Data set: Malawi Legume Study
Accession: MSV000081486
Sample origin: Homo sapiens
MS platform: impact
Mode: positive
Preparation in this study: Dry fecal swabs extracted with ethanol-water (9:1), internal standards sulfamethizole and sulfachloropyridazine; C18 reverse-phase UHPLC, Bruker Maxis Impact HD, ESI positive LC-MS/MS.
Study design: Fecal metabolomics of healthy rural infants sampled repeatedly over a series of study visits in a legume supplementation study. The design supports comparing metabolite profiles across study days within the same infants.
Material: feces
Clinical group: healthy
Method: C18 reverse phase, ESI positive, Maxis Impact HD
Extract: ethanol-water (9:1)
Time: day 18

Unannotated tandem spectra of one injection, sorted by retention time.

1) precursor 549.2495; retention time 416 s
106.073|6.2 115.969|8.3 123.122|6.0 177.055|10.7 185.070|5.7 208.006|8.8 320.076|6.8 358.119|5.7 375.160|6.2 386.204|5.7 417.172|6.5 419.230|14.6 422.221|6.0 433.197|8.6 450.235|6.0 507.374|6.2 509.270|7.8 521.260|12.5 528.226|11.2 546.458|6.5 547.479|11.4 549.247|100.0

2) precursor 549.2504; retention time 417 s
196.873|10.9 207.107|9.0 222.116|9.3 226.048|11.6 356.256|9.0 398.891|10.6 405.201|11.3 419.188|10.0 419.234|10.6 420.227|10.9 421.230|12.2 433.205|15.8 448.223|9.6 449.233|12.5 449.786|9.3 461.207|13.5 461.271|10.0 493.264|22.5 521.260|31.8 523.259|10.3 527.089|12.5 549.250|100.0

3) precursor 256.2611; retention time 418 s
79.060|3.9 81.070|3.4 82.945|4.8 85.029|5.1 88.067|6.3 93.070|4.5 109.101|3.4 111.114|3.2 130.124|2.6 135.114|4.0 139.109|4.5 153.126|4.0 169.952|5.5 181.159|3.9 190.001|5.1 228.167|4.3 237.223|7.9 239.116|3.7 239.223|4.8 240.081|4.2 256.263|100.0

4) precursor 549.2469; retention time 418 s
176.993|6.6 184.073|6.4 195.085|7.1 206.084|7.9 355.284|8.2 391.169|8.7 405.210|6.9 418.190|6.4 420.947|8.2 421.231|18.6 433.199|9.2 445.828|6.4 447.213|6.9 461.192|16.6 461.269|14.5 475.211|7.7 487.247|7.7 509.043|7.4 510.981|8.4 521.263|17.1 532.271|6.9 549.248|100.0

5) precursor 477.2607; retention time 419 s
139.078|6.5 165.058|6.5 196.983|7.5 197.080|6.3 205.123|7.0 216.922|6.5 233.040|7.3 244.095|5.5 245.200|5.3 278.160|6.5 306.336|8.0 307.108|13.6 325.230|7.5 339.281|5.5 364.322|5.5 381.199|7.3 419.191|6.5 419.234|11.1 433.225|8.5 447.757|11.1 475.306|5.8 477.263|100.0

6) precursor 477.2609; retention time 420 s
89.997|10.4 101.070|5.6 188.122|5.6 233.109|5.6 251.050|6.5 291.147|6.0 306.312|7.7 307.104|16.7 312.145|6.7 363.177|17.9 364.178|12.1 390.268|6.5 407.185|5.6 419.161|6.0 419.243|12.5 433.188|8.8 434.707|6.0 449.275|8.6 461.253|8.8 475.152|8.4 475.298|14.1 477.263|100.0

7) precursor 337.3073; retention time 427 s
84.095|12.4 94.076|10.3 109.102|7.9 133.087|8.7 162.107|12.8 209.111|8.7 223.131|7.0 235.992|7.9 243.071|9.9 304.679|12.4 308.151|7.0 313.097|9.5 314.128|11.6 329.076|9.1 337.307|100.0

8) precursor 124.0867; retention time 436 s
114.962|4.8 119.959|4.6 124.088|100.0

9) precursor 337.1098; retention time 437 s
147.998|7.7 175.151|6.2 240.139|4.7 256.873|5.6 269.081|7.1 278.888|5.9 299.208|5.0 309.896|4.7 335.207|6.5 335.281|13.6 337.107|100.0

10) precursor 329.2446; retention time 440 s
128.087|54.8 135.098|61.9 138.064|73.8 149.135|78.6 153.093|66.7 189.160|40.5 231.113|52.4 232.076|64.3 236.084|61.9 248.877|42.8 269.961|100.0 296.272|40.5 310.322|45.2 312.105|57.2 326.905|52.4

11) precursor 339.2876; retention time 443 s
80.944|7.7 95.048|4.4 171.154|8.4 186.027|4.2 237.237|4.4 251.241|4.6 266.105|4.4 298.700|6.3 299.315|4.6 307.282|3.9 320.181|7.7 337.004|5.1 337.103|40.4 337.270|5.8 339.286|100.0

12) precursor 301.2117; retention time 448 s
80.950|1.6 85.102|1.9 86.105|1.4 89.057|1.9 103.079|1.9 105.074|2.4 110.057|1.7 112.082|1.6 125.143|1.8 140.114|1.6 202.192|1.3 220.198|2.3 221.225|1.9 240.241|6.0 241.252|2.0 257.255|2.2 258.250|17.7 259.255|2.4 275.263|2.6 276.275|3.0 299.249|1.6 301.210|100.0

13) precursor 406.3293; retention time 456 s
137.062|6.1 140.063|5.2 174.904|6.3 184.070|4.9 189.018|6.3 195.121|9.6 205.155|4.0 226.933|4.9 269.223|5.4 307.116|4.5 314.852|6.6 338.862|8.2 339.183|4.7 339.223|4.2 357.229|6.6 358.238|4.0 360.322|26.0 361.352|5.6 371.013|5.4 393.147|4.9 399.357|5.4 406.328|100.0

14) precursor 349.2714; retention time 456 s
80.948|10.3 125.129|8.3 243.210|5.5 293.037|8.6 349.270|100.0

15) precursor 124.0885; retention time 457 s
97.076|5.8 97.100|7.1 101.949|4.9 107.060|6.6 116.972|6.6 124.086|100.0

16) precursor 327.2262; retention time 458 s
86.103|5.4 107.961|7.1 110.112|7.7 111.084|5.1 111.108|5.1 116.080|9.7 119.090|8.3 122.103|9.4 135.118|7.4 139.109|6.6 149.131|7.1 153.130|6.3 154.127|8.6 177.151|5.1 248.243|10.0 264.270|8.9 266.248|6.3 267.259|7.4 284.262|6.3 284.294|13.1 303.169|6.0 327.226|100.0

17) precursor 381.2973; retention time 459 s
143.001|2.5 154.990|1.6 157.016|1.9 174.990|2.0 176.985|2.8 189.005|6.2 199.031|4.4 213.010|1.8 229.040|1.9 239.056|1.8 295.130|1.9 304.301|1.8 338.340|4.6 339.182|10.2 340.181|2.5 341.193|2.6 344.312|1.7 357.196|5.9 359.177|2.5 379.230|1.7 379.355|2.8 381.298|100.0

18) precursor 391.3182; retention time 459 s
125.000|8.2 149.132|5.6 155.012|10.0 190.079|5.4 333.327|5.4 337.146|5.4 352.342|4.3 355.910|4.3 373.311|4.3 374.971|6.4 389.191|8.7 389.295|4.9 391.318|100.0

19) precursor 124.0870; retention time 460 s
105.043|4.5 124.087|100.0

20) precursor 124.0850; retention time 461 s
107.060|4.8 116.960|4.6 116.976|6.1 124.087|100.0

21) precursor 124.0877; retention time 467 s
83.063|4.4 99.934|4.0 113.964|5.5 124.086|100.0

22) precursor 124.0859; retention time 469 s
123.093|16.1 123.966|4.2 124.058|5.3 124.087|100.0

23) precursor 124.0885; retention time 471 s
123.076|4.8 123.093|10.7 124.087|100.0

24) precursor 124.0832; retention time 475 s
123.091|9.2 124.036|3.6 124.087|100.0

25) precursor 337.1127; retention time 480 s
109.102|89.8 125.095|51.3 126.029|56.4 168.869|51.3 215.112|46.2 309.128|56.4 317.286|100.0 335.189|61.5

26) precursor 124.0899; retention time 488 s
87.100|4.5 102.959|2.6 116.970|7.1 124.086|100.0

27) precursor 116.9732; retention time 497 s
76.933|53.8 92.947|100.0 94.943|23.7 106.017|34.4 116.973|59.1

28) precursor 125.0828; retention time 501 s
83.063|11.9 108.064|7.4 108.079|7.0 116.970|18.9 125.082|100.0

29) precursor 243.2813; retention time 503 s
85.101|51.1 107.970|55.5 139.978|40.0 178.167|37.8 184.887|100.0 188.094|77.8 188.778|37.8 226.177|55.5

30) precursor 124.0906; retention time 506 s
83.064|2.1 84.938|2.3 108.082|2.2 115.964|1.7 124.087|100.0

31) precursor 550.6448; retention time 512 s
142.942|25.0 158.020|28.8 184.889|28.8 226.951|36.3 280.008|31.2 298.349|100.0 299.361|45.0 332.173|27.5 333.183|28.8 346.788|32.5 353.190|27.5 357.274|27.5 377.035|33.8 385.168|31.2 418.795|26.3 437.961|37.5 464.166|26.3 501.757|27.5 519.456|27.5 534.512|32.5 543.121|33.8 548.434|50.0

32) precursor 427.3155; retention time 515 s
85.103|6.1 90.977|23.5 97.103|5.8 165.090|10.9 166.067|6.1 185.889|6.1 190.965|7.1 191.169|6.8 242.289|8.1 268.291|5.6 273.222|7.6 284.811|8.8 292.872|6.8 301.284|6.3 326.182|5.6 356.995|6.1 382.266|5.8 387.742|9.1 399.984|7.6 410.408|6.1 425.298|5.6 427.316|100.0

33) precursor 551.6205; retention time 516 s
160.953|51.1 184.887|89.4 190.905|100.0 199.959|53.2 203.083|42.6 203.132|51.1 218.923|59.6 267.159|48.9 298.349|83.0 299.353|76.6 304.834|46.8 314.282|55.3 342.778|51.1 368.240|53.2 384.734|51.1 427.310|70.2 453.375|42.6 463.405|46.8 470.793|46.8 493.922|44.7 547.776|46.8 549.374|42.6

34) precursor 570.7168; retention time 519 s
80.939|9.0 144.142|13.8 145.102|10.4 151.077|8.6 200.960|13.1 226.949|12.5 269.248|11.4 270.292|9.3 284.303|15.2 284.910|11.1 300.290|9.3 342.801|9.0 401.199|9.0 402.733|10.7 427.756|9.3 552.539|12.8 554.507|14.2 563.381|10.0 567.483|8.6 568.565|29.8 568.881|12.8 570.720|100.0

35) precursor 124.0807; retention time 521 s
83.046|41.9 84.045|50.0 115.961|32.3 116.973|100.0

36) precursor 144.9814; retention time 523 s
118.967|2.4 121.965|100.0 122.966|2.0 123.962|6.7 131.964|13.4 135.969|2.1 144.982|25.9

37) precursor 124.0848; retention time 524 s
83.062|1.7 84.047|1.3 84.063|1.9 97.075|0.9 102.955|0.8 107.059|1.3 116.972|2.0 119.956|0.9 122.068|1.3 124.087|100.0

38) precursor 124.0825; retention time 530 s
82.065|60.5 84.059|100.0 107.060|50.0 109.869|50.0

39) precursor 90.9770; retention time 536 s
88.008|100.0

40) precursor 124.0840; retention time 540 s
83.060|0.8 83.966|1.1 108.056|0.8 124.087|100.0

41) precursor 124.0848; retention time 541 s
78.986|1.8 83.063|1.7 116.973|0.8 124.086|100.0

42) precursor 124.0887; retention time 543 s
83.061|5.1 107.064|1.4 115.965|1.4 124.087|100.0

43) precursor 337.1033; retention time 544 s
135.005|6.7 137.054|6.7 137.132|5.9 211.155|10.9 225.915|9.2 250.839|10.9 296.332|6.7 322.111|7.6 335.330|8.7 337.103|100.0

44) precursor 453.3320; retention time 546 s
80.948|3.0 81.033|3.1 119.006|2.7 158.963|4.2 184.888|7.4 187.002|3.6 187.038|35.6 216.924|7.5 226.946|4.4 235.107|2.9 270.271|3.2 283.823|3.0 284.817|10.7 286.810|3.6 295.896|3.6 302.830|4.9 320.884|3.0 380.800|4.6 407.749|3.3 439.688|3.8 450.413|2.9 453.332|100.0

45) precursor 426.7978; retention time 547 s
85.089|8.3 90.960|12.6 90.977|100.0 137.094|18.3 141.162|8.6 158.969|10.6 163.110|14.0 165.091|87.7 166.102|8.3 175.112|9.3 186.102|12.3 189.006|9.6 189.090|9.0 191.111|13.6 205.119|11.6 219.132|9.6 226.950|21.3 260.859|11.0 275.204|9.3 281.090|9.6 284.821|8.6 414.343|8.3

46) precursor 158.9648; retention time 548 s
90.977|100.0 108.987|12.0 112.070|8.2

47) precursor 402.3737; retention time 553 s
96.910|4.5 107.087|8.5 123.116|9.6 128.953|6.5 145.090|6.5 146.977|6.9 162.137|9.6 163.145|4.9 178.147|4.7 185.895|5.6 192.898|4.5 218.040|4.5 224.073|7.4 263.866|5.6 274.252|8.3 276.228|4.5 282.828|5.4 360.980|4.9 369.350|14.1 400.330|8.5 400.380|8.5 402.369|100.0

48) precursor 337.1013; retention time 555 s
184.883|4.8 277.143|5.2 337.104|100.0

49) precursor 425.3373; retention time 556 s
81.071|6.2 90.977|39.2 97.055|6.2 109.061|13.9 122.101|6.5 162.994|5.3 165.090|7.9 168.056|5.8 173.131|5.8 177.085|5.5 190.898|15.4 220.212|6.2 223.100|5.5 226.958|12.3 227.180|15.9 256.885|6.0 367.335|7.2 379.183|9.6 381.309|7.2 385.349|100.0 386.352|24.3 423.243|6.7

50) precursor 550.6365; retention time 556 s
107.968|2.4 109.059|2.4 174.957|3.1 175.152|4.2 216.916|3.3 228.173|3.0 253.217|2.3 270.284|3.1 298.318|2.4 298.347|12.4 300.351|2.7 341.294|2.6 370.777|2.2 483.003|2.2 508.931|2.7 511.820|2.3 513.746|4.1 547.319|3.9 547.464|3.4 548.442|2.2 549.053|2.2 550.630|100.0

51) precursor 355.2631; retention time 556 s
80.948|35.0 117.068|33.3 122.964|35.0 133.097|51.7 148.976|40.0 150.135|45.0 158.103|35.0 159.117|33.3 175.146|35.0 182.088|40.0 184.889|33.3 207.145|41.7 213.142|35.0 226.952|33.3 235.133|51.7 247.169|60.0 261.181|100.0 284.911|35.0 285.746|35.0 308.918|46.7 339.332|38.3 353.186|58.4

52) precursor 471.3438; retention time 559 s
90.977|15.7 104.993|16.0 119.010|9.8 121.065|7.5 139.040|7.2 148.936|5.9 182.892|7.5 200.953|7.5 214.814|6.5 228.099|6.5 264.982|8.2 299.126|9.8 336.924|14.4 340.364|7.2 402.956|7.8 404.992|13.7 411.329|11.1 428.266|7.2 437.006|6.5 457.325|6.9 469.807|6.2 471.342|100.0

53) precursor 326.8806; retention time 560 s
90.977|100.0 120.990|7.6 128.154|6.8 158.921|7.3 158.963|47.9 176.010|4.4 178.079|4.4 188.101|8.3 189.052|5.7 190.034|5.5 190.981|5.2 208.918|6.0 217.013|7.3 235.893|9.4 253.162|6.2 263.147|7.0 284.002|5.2 284.780|4.2

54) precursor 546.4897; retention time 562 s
107.967|100.0 143.085|52.5 165.014|47.5 184.869|40.7 216.916|42.4 226.948|54.3 243.934|45.8 245.139|54.3 252.869|72.9 254.871|39.0 264.263|71.2 295.893|42.4 298.348|86.5 333.090|64.4 369.812|42.4 374.978|40.7 410.842|37.3 476.996|42.4 480.083|42.4 501.179|40.7 504.214|50.9 544.516|61.1

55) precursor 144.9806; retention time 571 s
116.970|1.7 121.966|100.0 122.025|1.0 122.968|1.8 123.964|3.8 131.908|1.2 131.962|12.8 132.133|1.0 144.982|34.6

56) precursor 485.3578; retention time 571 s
119.008|41.3 120.008|7.5 123.041|7.2 199.039|5.6 216.924|22.8 256.227|7.2 263.117|7.2 284.839|7.8 321.241|7.5 354.194|6.9 405.302|9.7 425.341|11.6 445.372|5.0 483.217|8.4 483.308|5.3 483.355|5.3 485.356|100.0

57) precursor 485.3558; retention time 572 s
104.992|13.1 132.988|5.0 148.935|5.3 183.103|7.3 184.886|5.0 190.967|5.6 193.088|7.5 226.943|5.9 262.174|4.7 282.736|5.3 284.951|6.7 319.112|5.0 409.376|5.0 415.002|5.6 419.965|7.5 441.318|9.5 444.980|6.1 447.005|5.3 454.191|5.6 460.975|6.4 482.261|5.6 485.359|100.0

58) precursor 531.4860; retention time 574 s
90.976|15.6 93.072|3.8 115.052|3.7 115.964|3.7 158.964|10.6 177.084|4.9 190.904|8.9 192.903|5.4 226.953|92.3 227.943|5.9 291.244|4.9 292.997|3.8 306.888|3.7 397.956|3.7 398.043|4.2 416.915|3.8 429.444|3.8 432.280|4.2 463.298|7.1 490.936|3.8 516.417|6.8 531.484|100.0

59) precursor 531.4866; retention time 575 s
81.069|2.1 90.977|8.4 158.962|5.4 162.142|2.9 184.902|2.8 190.900|4.9 226.951|33.2 227.954|4.5 284.297|2.2 284.811|2.1 294.924|2.8 304.309|2.0 327.228|2.9 337.340|2.4 345.850|1.9 356.165|2.0 428.170|1.9 454.054|2.4 461.357|2.4 471.247|3.1 482.855|2.4 531.486|100.0

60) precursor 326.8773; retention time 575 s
90.977|100.0 105.004|5.8 154.972|4.7 158.021|5.6 158.944|9.5 158.964|44.9 159.966|5.4 179.071|6.8 184.884|5.6 190.906|4.5 191.865|4.1 191.899|5.4 193.089|4.7 220.861|3.9 221.055|5.2 254.849|6.4 257.985|7.2 279.906|4.5 285.077|4.1 286.999|4.9 325.189|6.6 325.320|6.0
